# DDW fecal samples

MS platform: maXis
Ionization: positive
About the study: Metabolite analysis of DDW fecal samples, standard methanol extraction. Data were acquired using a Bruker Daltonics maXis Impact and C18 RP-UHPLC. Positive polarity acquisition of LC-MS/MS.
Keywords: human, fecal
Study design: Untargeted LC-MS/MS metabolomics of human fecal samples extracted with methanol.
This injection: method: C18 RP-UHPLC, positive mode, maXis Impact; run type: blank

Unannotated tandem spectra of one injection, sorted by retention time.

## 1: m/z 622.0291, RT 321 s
mz,intensity
622.0290,100
540.0057,12
477.9893,4
558.0163,4
393.9698,3
475.9942,2
455.9882,2
413.9759,2
415.9719,2
541.0091,1
331.9535,1
351.9602,1
457.9837,1
289.9422,1
478.9869,1
353.9554,1
395.9643,1

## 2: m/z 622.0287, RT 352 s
mz,intensity
622.0291,100
540.0058,12
477.9886,5
558.0161,4
393.9708,3
475.9937,3
455.9873,2
413.9775,2
415.9753,2
541.0094,1
331.9534,1
351.9610,1
457.9822,1
395.9667,1
289.9440,1
329.9556,1
291.9392,1
559.0199,1
353.9578,1

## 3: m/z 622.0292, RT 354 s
mz,intensity
622.0287,100
540.0060,12
477.9895,5
558.0173,4
393.9709,3
475.9939,2
455.9886,2
413.9770,2
415.9733,2
331.9532,1
541.0085,1
351.9612,1
457.9851,1
289.9427,1
559.0168,1
333.9507,1
478.9886,1
269.9374,1

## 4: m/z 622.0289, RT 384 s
mz,intensity
622.0286,100
540.0052,12
477.9886,5
558.0156,4
393.9716,3
475.9933,3
455.9871,2
415.9717,2
541.0067,2
413.9759,2
331.9550,2
351.9595,1
289.9448,1
329.9577,1
478.9900,1
457.9807,1
559.0204,1
353.9557,1
395.9667,1
245.9391,1
291.9383,1

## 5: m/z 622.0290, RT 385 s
mz,intensity
622.0288,100
540.0060,11
477.9894,4
558.0167,4
475.9945,2
393.9704,2
455.9878,2
415.9727,2
413.9756,1
541.0081,1
351.9606,1
331.9537,1
478.9933,1
289.9445,1
457.9828,1
353.9572,1
291.9409,1

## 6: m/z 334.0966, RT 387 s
mz,intensity
149.0596,100
105.0338,48
215.0227,28
197.0123,24
179.0010,17
150.0632,10
160.9915,6
285.0637,5
267.0542,4
106.0370,3
216.0254,2
249.0448,1
233.0343,1
165.9935,1
198.0152,1
219.0182,1
180.0060,1
223.0264,1

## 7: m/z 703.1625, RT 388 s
mz,intensity
407.0576,100
409.0548,29
389.0474,22
408.0610,21
149.0599,7
285.0628,6
267.0548,6
410.0588,6
391.0457,5
215.0233,5
390.0506,4
197.0122,4
371.0777,3
425.0647,2
411.0472,2
179.0025,2
249.0454,1

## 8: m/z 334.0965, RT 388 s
mz,intensity
149.0595,100
105.0337,52
215.0226,23
197.0123,19
179.0017,14
150.0630,10
160.9907,7
106.0374,5
267.0551,3
285.0641,3
198.0165,2
216.0253,2
184.0043,1
233.0329,1
249.0430,1

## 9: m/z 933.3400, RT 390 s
mz,intensity
619.2249,100
620.2283,35
621.2266,11
469.0482,11
637.2346,9
638.2377,3
451.0381,3
470.0507,2
622.2289,2
623.2197,1
639.2372,1

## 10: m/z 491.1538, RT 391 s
mz,intensity
334.0963,100
149.0596,71
105.0336,40
475.1068,38
371.0809,18
215.0229,14
335.0984,12
476.1115,11
197.0125,11
389.0911,10
285.0650,8
267.0536,8
150.0632,7
179.0015,7
345.0648,5
372.0856,4
106.0375,4
273.0787,3
160.9913,3
477.1115,3
390.0954,2
336.0937,2

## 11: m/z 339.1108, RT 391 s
mz,intensity
337.1038,100
105.0335,33
149.0596,22
212.9853,8
283.0257,7
238.9978,5
339.1127,4
200.9852,4
194.9699,3
230.9948,2
182.9737,2
150.0626,2
106.0377,2
265.0097,2
197.0102,2
210.9886,1
81.0334,1
220.9870,1
219.0034,1

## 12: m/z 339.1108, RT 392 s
mz,intensity
337.1048,100
105.0336,25
149.0602,19
339.1090,5
197.0140,4
283.0265,4
238.9979,3
179.0017,2
212.9848,2

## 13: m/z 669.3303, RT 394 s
mz,intensity
373.2263,100
391.2373,26
374.2303,20
355.2156,18
669.3301,14
375.2341,5
392.2374,5
337.1040,4
356.2191,3
371.2121,3
337.2066,3
338.1084,3
353.0809,2
389.2181,1

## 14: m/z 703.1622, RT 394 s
mz,intensity
407.0570,100
409.0572,31
389.0492,21
408.0643,21
389.1946,8
267.0522,6
390.0439,6
215.0218,6
391.0474,6
410.0579,5
285.0621,5
197.0094,5
373.2336,5
149.0586,5
337.1049,4
371.0765,4
391.2322,4
393.2255,3

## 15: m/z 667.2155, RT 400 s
mz,intensity
337.1054,100
338.1080,19
373.2259,17
233.0793,8
353.0988,7
339.2499,6
391.2370,6
355.2173,5
337.2329,4
339.1095,2
243.0877,2
371.2147,2
261.1032,2
374.2274,1
354.1031,1
340.2518,1

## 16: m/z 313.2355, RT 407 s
mz,intensity
149.0594,100
105.0331,45
313.2356,20
150.0633,6
293.2126,6
174.9929,5

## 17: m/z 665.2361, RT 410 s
mz,intensity
351.1205,100
337.1050,68
338.1073,19
352.1256,18
353.1237,3

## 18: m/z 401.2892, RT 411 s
mz,intensity
401.2879,100
133.9709,14
373.9651,6
215.0226,6
115.9579,5

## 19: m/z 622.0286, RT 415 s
mz,intensity
622.0284,100
540.0055,12
337.1046,5
477.9893,4
558.0172,4
475.9941,3
393.9705,2
415.9718,2
455.9867,2
413.9785,2
541.0093,2
331.9529,1
338.1097,1
351.9584,1
289.9421,1
287.9476,1
353.9549,1
478.9879,1
559.0191,1

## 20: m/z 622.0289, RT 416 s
mz,intensity
622.0283,100
540.0062,13
477.9874,5
558.0167,4
337.1044,3
393.9705,3
475.9939,3
455.9880,2
415.9714,2
413.9769,2
541.0065,2
331.9542,2
351.9591,1
338.1086,1
289.9406,1
457.9861,1
333.9479,1
478.9879,1
291.9395,1
353.9568,1
373.9628,1

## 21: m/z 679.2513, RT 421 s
mz,intensity
337.1058,100
365.1368,71
338.1082,14
366.1388,13
337.2013,6
337.2309,4
335.1888,3
365.0813,2
367.1393,2
353.1999,2
339.1103,1
317.1796,1
677.3424,1

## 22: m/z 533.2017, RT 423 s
mz,intensity
503.1384,100
105.0338,73
362.1285,64
163.0756,55
504.1424,28
215.0228,14
197.0128,11
399.1126,10
164.0791,9
521.1487,8
363.1311,8
505.1474,6
179.0022,6
359.0817,5
106.0368,5
522.1526,4
341.0690,4
160.9916,3
381.0996,3
400.1184,3
507.1324,2
301.1080,2

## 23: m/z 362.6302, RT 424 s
mz,intensity
105.0337,100
163.0753,43
197.0130,19
215.0226,15
106.0367,9
179.0024,8
164.0762,6
160.9902,4
216.0267,3
341.0743,2
359.0764,2
237.0502,1
198.0212,1

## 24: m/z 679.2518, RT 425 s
mz,intensity
337.1054,100
365.1377,62
338.1078,20
366.1407,18
339.1077,3
676.4072,3

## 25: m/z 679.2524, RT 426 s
mz,intensity
337.1060,100
365.1377,59
676.8977,18
338.1086,15
676.4054,11
366.1410,10
335.2214,5
677.4084,5

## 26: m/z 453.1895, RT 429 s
mz,intensity
453.1893,100
295.0738,6
215.0192,6
331.1531,5

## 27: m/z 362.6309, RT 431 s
mz,intensity
105.0342,100
163.0760,52
215.0235,22
197.0132,18
179.0022,13
106.0370,10
164.0792,8
160.9922,6
359.0818,3
216.0259,2
255.0553,2
198.0162,2
95.0501,2
243.1002,2
341.0702,1
233.0362,1
313.0990,1
237.0457,1
180.0098,1
319.0486,1
295.0867,1

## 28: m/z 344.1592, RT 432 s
mz,intensity
105.0342,100
163.0760,92
164.0792,11
106.0376,9

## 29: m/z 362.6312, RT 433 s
mz,intensity
105.0343,100
163.0755,55
215.0232,29
197.0127,23
179.0021,17
106.0371,9
160.9922,8
164.0804,7
243.0998,4
216.0264,3
255.0549,2
198.0169,2
295.0848,2
180.0070,2
341.0719,2
319.0545,2
359.0821,2
202.0156,1
237.0447,1

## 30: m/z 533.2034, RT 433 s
mz,intensity
503.1408,100
163.0761,96
105.0342,94
362.1297,70
399.1136,66
521.1510,32
301.1104,32
504.1438,29
381.1033,22
215.0233,19
400.1174,16
197.0135,15
164.0794,12
522.1543,10
363.1321,9
179.0024,8
106.0370,7
505.1469,6
382.1069,6
341.0715,6
240.0918,6
160.9923,5

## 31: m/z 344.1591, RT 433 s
mz,intensity
105.0342,100
163.0761,89
164.0795,11
106.0378,9

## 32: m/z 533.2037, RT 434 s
mz,intensity
503.1405,100
163.0762,87
105.0341,78
362.1300,68
399.1138,61
504.1444,32
301.1105,31
521.1515,22
381.1032,20
215.0235,15
400.1180,15
197.0134,11
164.0797,10
363.1335,9
522.1555,9
505.1470,7
319.0502,7
179.0024,7
106.0369,5
240.0918,5
382.1074,5
209.0659,4

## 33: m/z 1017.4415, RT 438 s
mz,intensity
675.2919,100
676.2944,37
677.2948,18
679.3557,16
553.2574,9
365.1376,6
693.2990,6
163.0771,6
723.2643,6
680.3610,4
707.3047,4
571.2682,3
655.3976,3
339.1609,2
497.0875,2
679.2891,2

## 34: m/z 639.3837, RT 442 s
mz,intensity
639.3820,100
337.2067,36
338.2133,30
343.2251,18
637.3696,13
365.1392,10
637.6998,9
355.2186,9
319.1981,8
320.1964,8
133.0858,6
341.2036,6
338.1070,6
337.1075,6
339.2122,6
356.2233,5
177.1167,5
541.9740,5
247.2084,4
89.0577,4
291.2355,4
374.2350,4

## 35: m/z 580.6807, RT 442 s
mz,intensity
580.6768,100
578.6713,30
579.0031,25
337.2076,10
133.0855,8
407.2055,6
121.0650,5
89.0614,5
451.2250,5
495.2591,4
177.1143,4
247.2073,4
319.1955,3
251.0833,3
291.2398,2
144.0801,2
277.0947,2
355.2153,2
218.1000,2
301.1386,2
199.0992,2
373.2267,2

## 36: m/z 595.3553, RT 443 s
mz,intensity
595.3544,100
593.3474,24
593.6816,17
337.2115,6
451.2382,6
133.0855,6
247.2063,5
121.0664,4
177.1150,4
527.2939,4
277.0975,3
407.2072,3
89.0580,3
353.1832,3
166.0952,3
155.1000,3
301.1427,2
537.2717,2
579.0134,2
365.1364,2
578.7064,2
527.6258,2

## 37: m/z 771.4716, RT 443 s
mz,intensity
771.4675,100
133.0875,6
768.4559,5
768.9624,4
291.2345,4
177.1135,3
247.2087,3
769.4562,2
121.0664,2
155.0998,2
89.0611,2
471.1437,1
248.2083,1
221.1363,1
102.0698,1
149.0974,1
451.2334,1
188.1066,1
495.2625,1
309.1978,1
131.0689,1
166.0917,1

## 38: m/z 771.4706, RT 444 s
mz,intensity
771.4670,100
768.4575,4
133.0873,4
768.9650,4
247.2079,3
769.4691,3
291.2357,2
177.1144,2
121.0670,2
144.0777,1
451.2305,1
407.2070,1
166.0923,1
210.1182,1
89.0638,1
146.0948,1
165.0925,1
124.0810,1
363.1786,1
221.1378,1
147.0823,1
248.2103,1

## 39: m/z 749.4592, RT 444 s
mz,intensity
749.4539,100
133.0871,5
746.4459,4
746.9465,4
291.2365,2
177.1130,2
247.2090,2
747.4453,2
89.0614,2
144.0773,2
451.2333,1
747.9514,1
407.2098,1
124.0824,1
121.0673,1
248.2115,1
188.1050,1
647.3645,1
232.1347,1
495.2567,1
166.0921,1
292.2417,1

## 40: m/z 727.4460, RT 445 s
mz,intensity
727.4402,100
133.0880,4
724.4329,4
724.9359,3
247.2093,3
291.2342,2
177.1147,2
89.0615,2
144.0778,2
725.4352,2
365.1411,1
124.0825,1
121.0647,1
451.2340,1
407.2061,1
366.1403,1
165.0939,1
102.0683,1
147.0814,1
166.0935,1
495.2609,1
725.9395,1

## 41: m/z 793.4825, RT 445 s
mz,intensity
793.4812,100
605.5578,16
606.5632,6
247.2082,5
133.0852,4
790.9968,4
691.8978,4
607.5630,3
166.0898,3
691.3920,3
177.1154,3
790.4684,3
791.4654,3
495.2620,2
617.3723,2
144.0783,2
89.0614,2
727.4445,2
683.4008,2

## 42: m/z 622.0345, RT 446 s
mz,intensity
622.0343,100
540.0104,11
558.0208,4
477.9941,4
393.9743,3
475.9983,3
455.9918,2
413.9802,2
415.9758,2
541.0145,1
331.9582,1
351.9631,1
618.8815,1
457.9865,1
269.9389,1
353.9579,1
559.0234,1
289.9464,1
395.9709,1
373.9706,1
478.9953,1

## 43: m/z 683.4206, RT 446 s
mz,intensity
683.4144,100
680.4060,5
133.0860,3
680.9075,3
247.2081,2
681.4124,2
177.1137,2
291.2338,1
89.0611,1
121.0659,1
451.2327,1
165.0919,1
166.0896,1
124.0825,1
188.1057,1
102.0694,1
681.9118,1
640.3589,1
144.0800,1
365.1427,1
149.0992,1
175.1000,1

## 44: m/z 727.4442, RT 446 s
mz,intensity
727.4392,100
365.1407,6
724.4322,5
366.1440,5
724.9427,3
247.2092,3
144.0798,2
133.0866,2
291.2359,2
423.2056,2
177.1109,2
725.4254,2
124.0828,2
166.0925,2
261.1151,1
495.2607,1
367.1468,1
713.3958,1
381.1359,1
725.9314,1
451.2327,1
89.0612,1

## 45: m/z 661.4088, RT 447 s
mz,intensity
661.4014,100
261.1121,5
658.3908,5
658.8952,3
133.0877,3
247.2078,2
381.1318,2
365.1417,2
291.2328,2
121.0662,2
177.1154,1
89.0619,1
659.3941,1
248.2108,1
124.0823,1
144.0782,1
147.0820,1
451.2301,1
165.0905,1
292.2394,1
155.0982,1
407.2097,1

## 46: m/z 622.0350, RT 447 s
mz,intensity
622.0348,100
540.0116,13
477.9937,5
558.0205,5
393.9742,3
475.9969,3
455.9915,3
415.9772,2
413.9819,2
618.8793,2
331.9571,2
541.0144,1
618.3781,1
351.9618,1
289.9469,1
457.9880,1
353.9597,1
291.9416,1
287.9496,1
559.0234,1
478.9906,1
329.9613,1

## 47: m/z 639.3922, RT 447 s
mz,intensity
639.3887,100
636.3768,6
133.0878,4
636.8807,3
177.1144,2
247.2067,2
365.1401,2
121.0663,2
637.3821,1
144.0776,1
89.0624,1
147.0827,1
291.2359,1
124.0809,1
407.2047,1
155.1005,1
102.0701,1
146.0983,1
165.0936,1
637.8820,1
463.2554,1

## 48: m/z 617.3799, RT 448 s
mz,intensity
617.3752,100
540.0103,20
477.9929,8
558.0242,6
614.3657,6
393.9759,4
614.8656,4
475.9960,4
413.9800,4
455.9930,3
133.0874,2
615.3705,2
247.2070,2
415.9734,2
121.0651,2
351.9612,2
319.2259,2
331.9552,2
177.1138,1
291.9417,1
89.0603,1
289.9449,1

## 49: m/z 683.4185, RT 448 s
mz,intensity
683.4161,100
365.1403,6
366.1431,5
133.0853,5
680.9011,4
291.2347,4
680.4070,3
247.2096,3
337.1082,3
177.1145,2
248.2124,2
407.2069,2
102.0679,1
89.0618,1

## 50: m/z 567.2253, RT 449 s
mz,intensity
567.2261,100
445.1901,16
347.1135,12
446.1895,3
233.0795,3
348.1176,3
387.1422,2
447.1935,1
133.0859,1
349.1182,1
247.2056,1
251.0815,1
451.2275,1

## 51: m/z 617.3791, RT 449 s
mz,intensity
617.3755,100
540.0114,45
319.2277,36
558.0201,17
477.9935,16
475.9990,10
393.9707,9
455.9908,8
413.9767,6
614.3660,6
320.2332,5
614.8713,5
415.9756,5
331.9540,4
351.9645,3
615.3684,3
289.9437,3
457.9875,3
133.0856,3
395.9663,2
353.9590,2
373.9659,2

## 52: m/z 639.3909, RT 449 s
mz,intensity
639.3881,100
636.3813,5
636.8842,5
637.3859,3
341.2091,3
177.1151,3
247.2019,3
337.1046,3
121.0668,2
133.0858,2
365.1373,2

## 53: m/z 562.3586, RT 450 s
mz,intensity
445.1875,100
347.1128,90
149.0610,76
227.1281,67
163.0781,49
371.2414,37
537.8108,37
562.3619,35
537.2980,33
493.2706,25
153.0951,24
559.3288,24
233.0804,24
133.0892,23
541.3423,23
125.0973,22
495.2593,22
407.2000,21
121.0652,21
353.2021,20

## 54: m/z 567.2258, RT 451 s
mz,intensity
567.2255,100
347.1142,27
445.1884,18
348.1194,4
446.1898,4
233.0815,2
447.1990,1
349.1152,1

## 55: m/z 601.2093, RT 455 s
mz,intensity
601.2114,100
233.0806,11
381.0987,10
261.1135,2
479.1739,2
382.0965,2
319.2276,2
234.0833,1
480.1731,1
353.1989,1
372.2149,1
409.1303,1
598.3851,1
599.3511,1
277.1020,1
383.1062,1
149.0606,1
365.1411,1

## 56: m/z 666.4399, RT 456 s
mz,intensity
184.0760,100
663.4719,82
664.4717,36
666.4306,17
365.1350,8
133.0847,6
366.1432,5

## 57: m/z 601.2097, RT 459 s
mz,intensity
601.2090,100
381.0978,28
233.0805,25
382.1024,6
479.1710,3
234.0834,3
383.1020,1
480.1762,1
149.0614,1
163.0747,1
409.1292,1
105.0348,1
421.1290,1

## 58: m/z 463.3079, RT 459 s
mz,intensity
463.3071,100
433.2008,17
451.2073,14
415.1845,5
397.1730,5
434.2001,4
319.2307,4
452.2056,3
127.0375,3
461.2130,3
188.0675,2

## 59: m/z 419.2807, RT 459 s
mz,intensity
419.2823,100
353.2030,5

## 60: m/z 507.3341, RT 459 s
mz,intensity
507.3344,100
433.2007,17
381.1912,6
419.1768,5
89.0615,4
365.1397,4

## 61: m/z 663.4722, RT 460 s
mz,intensity
663.4705,100
661.4530,12
365.1384,10
366.1419,4
661.9011,2

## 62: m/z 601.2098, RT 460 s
mz,intensity
601.2095,100
479.1725,18
381.0984,18
233.0806,18
480.1754,5
382.1010,4
234.0833,2
261.1128,2
421.1317,2
149.0607,1
383.1061,1
481.1793,1
422.1328,1
163.0773,1
133.0876,1
409.1287,1

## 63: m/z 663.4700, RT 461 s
mz,intensity
663.4713,100
661.4594,10
365.1433,3
319.2271,2
661.3980,2
366.1436,1
433.1967,1
